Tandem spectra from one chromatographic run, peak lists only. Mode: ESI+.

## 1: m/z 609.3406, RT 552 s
607.3347 -> 6
609.3402 -> 100

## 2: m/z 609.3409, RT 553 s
607.3198 -> 5
609.3394 -> 100

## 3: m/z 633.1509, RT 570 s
223.0617 -> 6
286.0038 -> 4
287.0103 -> 5
300.0638 -> 5
301.0564 -> 5
355.0707 -> 6
356.0670 -> 4
357.0647 -> 11
358.0702 -> 4
373.0992 -> 3
633.1508 -> 100

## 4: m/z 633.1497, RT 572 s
223.0618 -> 6
224.0593 -> 5
225.0446 -> 4
225.0634 -> 8
285.0077 -> 6
286.9999 -> 6
299.0607 -> 9
301.0585 -> 7
356.0761 -> 10
357.0709 -> 15
358.0676 -> 5
360.0189 -> 5
361.0249 -> 6
362.0192 -> 4
633.1509 -> 100

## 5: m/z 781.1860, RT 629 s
184.0719 -> 63
223.0630 -> 5
297.0817 -> 4
299.0598 -> 7
355.0704 -> 6
356.0703 -> 5
357.0685 -> 7
359.0287 -> 4
373.1010 -> 6
781.1876 -> 100

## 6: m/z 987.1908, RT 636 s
190.9022 -> 6
208.9078 -> 5
283.2663 -> 6
309.2768 -> 47
310.2843 -> 15
311.2918 -> 15
985.6418 -> 7
987.1934 -> 100

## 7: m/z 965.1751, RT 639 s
283.2632 -> 5
309.2788 -> 57
310.2801 -> 13
311.2928 -> 19
337.3075 -> 6
965.1807 -> 100

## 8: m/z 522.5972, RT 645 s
190.9005 -> 7
522.5972 -> 100

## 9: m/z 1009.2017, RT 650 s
309.2790 -> 41
310.2799 -> 13
311.2893 -> 11
312.2906 -> 5
337.3130 -> 7
929.6446 -> 6
958.9645 -> 7
1007.1949 -> 7
1007.6453 -> 7
1009.2050 -> 100

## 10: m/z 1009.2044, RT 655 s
309.2784 -> 35
310.2817 -> 6
311.2960 -> 20
930.1528 -> 5
930.6464 -> 5
1007.6561 -> 5
1009.2054 -> 100

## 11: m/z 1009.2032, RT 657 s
309.2777 -> 33
310.2817 -> 7
311.2929 -> 19
845.3982 -> 6
929.6591 -> 5
1006.6790 -> 6
1007.6458 -> 9
1007.7006 -> 8
1009.2025 -> 100

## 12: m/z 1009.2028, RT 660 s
309.2807 -> 36
310.2794 -> 6
311.2890 -> 11
337.3072 -> 5
845.4022 -> 5
921.1589 -> 6
921.6554 -> 12
1007.2056 -> 5
1007.2568 -> 4
1007.6539 -> 8
1009.2042 -> 100

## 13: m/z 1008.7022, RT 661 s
309.2772 -> 34
310.2827 -> 8
311.2922 -> 15
920.6475 -> 7
921.1545 -> 6
921.6558 -> 15
930.1462 -> 6
1006.6599 -> 6
1008.6979 -> 100

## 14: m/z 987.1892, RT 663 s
265.2562 -> 3
309.2783 -> 26
310.2822 -> 7
311.2947 -> 6
312.2958 -> 3
337.3059 -> 3
908.1351 -> 3
983.6555 -> 3
984.3198 -> 3
984.6581 -> 5
985.1232 -> 4
985.6313 -> 3
987.1908 -> 100

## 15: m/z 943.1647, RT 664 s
133.0841 -> 6
309.2797 -> 43
311.2949 -> 21
941.6276 -> 6
943.1672 -> 100

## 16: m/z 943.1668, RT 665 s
309.2780 -> 45
311.2895 -> 10
609.3443 -> 5
940.5981 -> 6
941.6180 -> 8
943.1605 -> 100

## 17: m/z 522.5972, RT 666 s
522.5972 -> 100

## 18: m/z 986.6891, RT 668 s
309.2788 -> 28
310.2743 -> 3
311.2949 -> 9
312.3031 -> 3
983.6706 -> 3
984.6130 -> 2
984.6895 -> 4
985.1387 -> 3
986.6883 -> 100

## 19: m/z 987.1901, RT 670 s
309.2762 -> 19
310.2797 -> 5
311.2930 -> 9
337.3088 -> 3
984.6984 -> 3
985.6797 -> 4
987.1909 -> 100

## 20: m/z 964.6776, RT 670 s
265.2523 -> 3
283.2622 -> 4
309.2784 -> 21
310.2822 -> 4
311.2918 -> 10
312.2959 -> 3
962.1816 -> 3
964.6757 -> 100

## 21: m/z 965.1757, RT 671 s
309.2756 -> 14
310.2851 -> 5
311.2912 -> 8
962.6174 -> 3
963.6635 -> 4
965.1771 -> 100

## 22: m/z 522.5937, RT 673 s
177.0546 -> 3
190.9018 -> 2
298.3488 -> 4
522.5968 -> 100

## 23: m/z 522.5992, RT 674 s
522.5980 -> 100

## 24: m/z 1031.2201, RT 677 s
309.2764 -> 28
310.2835 -> 6
311.2905 -> 7
943.1821 -> 9
943.6648 -> 12
944.1606 -> 8
944.6736 -> 6
965.1806 -> 5
965.6758 -> 6
987.1781 -> 6
999.7026 -> 9
1000.2023 -> 9
1028.0278 -> 10
1028.6929 -> 13
1029.7050 -> 20
1031.2135 -> 100

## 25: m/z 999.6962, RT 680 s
309.2758 -> 41
310.2824 -> 7
311.2940 -> 15
337.3103 -> 6
920.6450 -> 9
921.1551 -> 10
921.6547 -> 12
995.6904 -> 14
996.2025 -> 14
996.6519 -> 6
996.7063 -> 7
997.1956 -> 15
997.3411 -> 6
997.6968 -> 10
999.6929 -> 100

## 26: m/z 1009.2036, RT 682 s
309.2800 -> 14
310.2751 -> 3
311.2927 -> 9
312.2955 -> 4
921.1582 -> 4
921.6588 -> 3
930.1595 -> 4
942.6639 -> 3
977.6769 -> 3
978.1999 -> 3
986.7029 -> 3
1005.7031 -> 3
1006.1639 -> 3
1006.6920 -> 5
1007.6719 -> 9
1009.2034 -> 100

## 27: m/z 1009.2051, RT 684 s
309.2780 -> 19
310.2797 -> 4
311.2916 -> 7
353.3082 -> 2
921.1550 -> 5
921.6581 -> 2
943.1632 -> 2
978.1816 -> 4
978.6962 -> 2
1005.6705 -> 3
1006.2220 -> 3
1006.3273 -> 3
1006.6725 -> 4
1007.0037 -> 3
1007.1682 -> 2
1007.6643 -> 9
1009.2039 -> 100

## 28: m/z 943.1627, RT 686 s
309.2774 -> 15
310.2805 -> 3
311.2905 -> 6
939.6187 -> 3
941.6067 -> 7
941.6579 -> 5
943.1635 -> 100

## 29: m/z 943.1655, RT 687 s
95.0842 -> 2
309.2813 -> 12
311.2952 -> 8
337.3076 -> 2
940.6121 -> 2
941.1577 -> 3
941.2959 -> 2
941.6258 -> 6
943.1638 -> 100

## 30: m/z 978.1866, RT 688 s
309.2786 -> 34
310.2806 -> 8
311.2952 -> 6
337.3130 -> 4
974.1831 -> 8
974.3235 -> 4
974.6829 -> 18
975.1666 -> 9
975.6328 -> 4
976.6789 -> 7
978.1862 -> 100

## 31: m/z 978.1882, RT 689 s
309.2765 -> 23
310.2874 -> 6
311.2936 -> 6
312.2941 -> 4
337.3109 -> 5
899.1509 -> 4
920.6498 -> 5
959.6253 -> 4
974.1918 -> 9
974.6849 -> 12
975.1925 -> 9
975.6453 -> 4
975.6796 -> 6
976.1932 -> 4
976.6581 -> 6
978.1862 -> 100

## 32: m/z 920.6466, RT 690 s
309.2744 -> 10
311.2939 -> 5
917.6207 -> 5
918.5950 -> 8
920.6490 -> 100

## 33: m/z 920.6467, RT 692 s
309.2811 -> 10
311.2914 -> 5
917.6202 -> 5
918.1470 -> 6
919.0992 -> 6
920.6534 -> 100

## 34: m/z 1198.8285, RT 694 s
283.2582 -> 3
309.2763 -> 36
310.2781 -> 8
311.2906 -> 5
339.3225 -> 9
340.3351 -> 5
1088.2653 -> 3
1194.8187 -> 4
1195.3187 -> 4
1196.0935 -> 3
1196.8463 -> 5
1198.8229 -> 100

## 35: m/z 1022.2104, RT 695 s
309.2769 -> 22
310.2814 -> 8
337.3065 -> 5
942.6639 -> 25
943.1636 -> 17
943.6584 -> 18
944.1670 -> 6
964.6716 -> 6
965.6703 -> 6
1018.2173 -> 5
1019.1389 -> 4
1019.3272 -> 4
1019.6830 -> 7
1020.2018 -> 5
1020.3398 -> 6
1020.6927 -> 9
1022.2127 -> 100

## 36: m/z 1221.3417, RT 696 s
307.2657 -> 3
309.2770 -> 20
310.2839 -> 4
339.3251 -> 8
340.3322 -> 3
365.3330 -> 2
965.1808 -> 3
978.2048 -> 2
1217.8253 -> 3
1218.8405 -> 3
1219.3073 -> 3
1219.3625 -> 4
1219.8275 -> 5
1221.3368 -> 100

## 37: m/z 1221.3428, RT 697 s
133.0836 -> 3
265.2507 -> 2
309.2805 -> 19
310.2867 -> 4
311.2948 -> 5
339.3253 -> 9
340.3271 -> 3
1142.2992 -> 3
1217.8146 -> 2
1218.1313 -> 3
1218.3438 -> 3
1218.8407 -> 3
1219.8358 -> 4
1221.3425 -> 100

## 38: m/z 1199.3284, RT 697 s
283.2637 -> 5
309.2780 -> 25
310.2780 -> 5
311.2941 -> 4
337.3113 -> 3
339.3246 -> 14
340.3325 -> 3
1195.8461 -> 3
1196.3335 -> 3
1196.4159 -> 3
1196.8127 -> 6
1197.1292 -> 2
1197.3169 -> 3
1197.8062 -> 4
1199.3251 -> 100

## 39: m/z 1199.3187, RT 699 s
283.2620 -> 3
309.2774 -> 24
310.2812 -> 5
311.2918 -> 7
339.3234 -> 10
340.3345 -> 3
365.3389 -> 3
1195.8243 -> 3
1196.3201 -> 4
1196.8322 -> 6
1199.3250 -> 100

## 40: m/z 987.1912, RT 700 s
309.2777 -> 8
310.2803 -> 2
311.2953 -> 4
609.3480 -> 2
955.6841 -> 4
956.1697 -> 2
956.6733 -> 2
957.1788 -> 2
984.1804 -> 2
984.3423 -> 2
984.6669 -> 3
985.2002 -> 2
985.3269 -> 2
985.6910 -> 5
987.1883 -> 100

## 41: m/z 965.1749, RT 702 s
309.2763 -> 6
310.2851 -> 2
311.2946 -> 3
899.7002 -> 2
961.6392 -> 2
962.6518 -> 2
963.1851 -> 2
963.6134 -> 2
963.6566 -> 3
965.1767 -> 100

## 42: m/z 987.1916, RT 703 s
309.2774 -> 6
310.2799 -> 3
311.2863 -> 2
920.6418 -> 2
942.6389 -> 2
943.1510 -> 2
955.6812 -> 2
956.1719 -> 3
983.6783 -> 3
984.0005 -> 3
984.2037 -> 3
984.3487 -> 3
984.6878 -> 3
984.8950 -> 2
985.1678 -> 3
987.1918 -> 100

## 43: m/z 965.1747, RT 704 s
309.2777 -> 6
310.2824 -> 2
311.2899 -> 4
312.2957 -> 2
885.6113 -> 1
934.1478 -> 2
962.6740 -> 4
963.1714 -> 2
963.6741 -> 5
965.1772 -> 100

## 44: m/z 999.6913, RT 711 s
309.2757 -> 9
920.6393 -> 7
921.1545 -> 8
942.6534 -> 5
943.1584 -> 5
964.6753 -> 6
965.1844 -> 9
966.1839 -> 6
995.6966 -> 10
996.2077 -> 13
996.7003 -> 18
997.1716 -> 8
997.9922 -> 7
998.1901 -> 6
999.6938 -> 100

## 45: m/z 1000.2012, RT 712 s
309.2779 -> 15
920.6511 -> 9
921.1512 -> 7
921.6507 -> 5
996.2109 -> 6
996.6908 -> 5
997.1954 -> 6
997.6660 -> 9
997.6996 -> 10
997.9944 -> 5
998.3269 -> 12
998.6731 -> 13
1000.1990 -> 100

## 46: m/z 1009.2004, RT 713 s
309.2779 -> 15
311.2902 -> 5
921.6576 -> 5
942.6600 -> 6
943.1624 -> 9
978.1741 -> 6
978.6763 -> 4
979.1890 -> 3
1005.3502 -> 5
1005.6998 -> 5
1006.2051 -> 5
1006.3247 -> 6
1006.6729 -> 8
1006.8998 -> 3
1007.2030 -> 5
1009.2073 -> 100

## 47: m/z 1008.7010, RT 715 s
309.2777 -> 10
311.2908 -> 6
921.6437 -> 6
942.6727 -> 5
943.1581 -> 4
965.1855 -> 4
977.6812 -> 4
1005.6600 -> 8
1006.3432 -> 5
1006.6705 -> 8
1007.1859 -> 5
1008.6992 -> 100

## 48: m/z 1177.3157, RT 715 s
295.8927 -> 4
309.2779 -> 17
310.2802 -> 4
311.2900 -> 6
339.3278 -> 6
1173.7795 -> 6
1174.3284 -> 7
1174.7904 -> 4
1175.3176 -> 4
1175.6736 -> 3
1175.8059 -> 5
1177.3142 -> 100

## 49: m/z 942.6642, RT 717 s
309.2771 -> 9
939.6483 -> 2
939.9674 -> 3
940.2930 -> 3
940.6533 -> 2
941.1564 -> 2
942.6625 -> 100

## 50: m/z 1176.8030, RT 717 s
309.2781 -> 22
311.2918 -> 6
337.3057 -> 4
339.3218 -> 14
340.3325 -> 5
1173.0884 -> 4
1173.3202 -> 7
1173.7819 -> 4
1174.3241 -> 4
1174.7960 -> 6
1175.2839 -> 4
1176.8098 -> 100

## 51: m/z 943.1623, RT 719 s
309.2834 -> 6
310.2811 -> 2
311.2901 -> 3
559.5172 -> 2
939.6536 -> 2
940.6658 -> 4
941.1522 -> 2
941.6267 -> 4
941.6620 -> 5
943.1621 -> 100

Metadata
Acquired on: maXis
This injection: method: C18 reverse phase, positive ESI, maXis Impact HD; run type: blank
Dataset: GFOP - Food - Italy - Italy plate2
